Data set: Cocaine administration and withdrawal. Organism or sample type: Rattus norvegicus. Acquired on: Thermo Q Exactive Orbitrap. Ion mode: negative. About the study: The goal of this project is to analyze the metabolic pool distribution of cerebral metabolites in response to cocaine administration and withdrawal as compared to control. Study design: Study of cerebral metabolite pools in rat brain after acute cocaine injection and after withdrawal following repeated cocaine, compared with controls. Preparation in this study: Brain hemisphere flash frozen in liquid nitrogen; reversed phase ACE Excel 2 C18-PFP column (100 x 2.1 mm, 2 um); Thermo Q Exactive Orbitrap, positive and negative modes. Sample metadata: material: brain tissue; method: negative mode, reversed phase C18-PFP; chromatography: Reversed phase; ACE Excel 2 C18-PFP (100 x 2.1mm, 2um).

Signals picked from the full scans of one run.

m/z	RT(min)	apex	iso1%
544.3	5.42	6.6e4	-
285.4	5.42	4.2e4	-
522.2	5.42	9.6e5	24
509.5	5.42	1.8e5	-
559.7	5.42	1.1e5	-
715.7	5.42	3.9e4	-
255.3	5.43	7.0e7	17
305.3	5.43	6.3e6	21
512.0	5.43	2.9e6	18
560.7	5.43	4.9e5	-
597.4	5.43	4.2e5	29
301.0	5.43	1.3e5	18
587.1	5.43	1.0e5	-
687.7	5.43	8.2e4	-
588.1	5.43	8.2e4	-
403.2	5.43	8.0e4	-
832.5	5.43	5.8e4	-
533.6	5.43	5.7e4	-
833.9	5.43	5.5e4	-
392.7	5.43	5.0e4	-
930.2	5.43	4.7e4	-
941.9	5.43	4.6e4	-
720.7	5.43	4.2e4	18
311.3	5.43	3.6e4	-
879.6	5.44	7.6e4	50
534.6	5.44	6.3e4	-
601.2	5.44	5.6e4	27
717.6	5.44	4.4e4	-
293.3	5.44	1.3e5	20
877.4	5.44	6.9e4	-
647.5	5.44	6.5e4	-
473.3	5.45	1.6e6	29
536.9	5.45	5.0e5	-
538.9	5.45	6.1e4	-
327.1	5.46	1.9e5	-
498.4	5.46	1.4e5	53
548.9	5.46	1.2e5	31
268.3	5.46	9.1e4	-
393.9	5.46	8.7e4	-
632.9	5.46	5.1e4	-
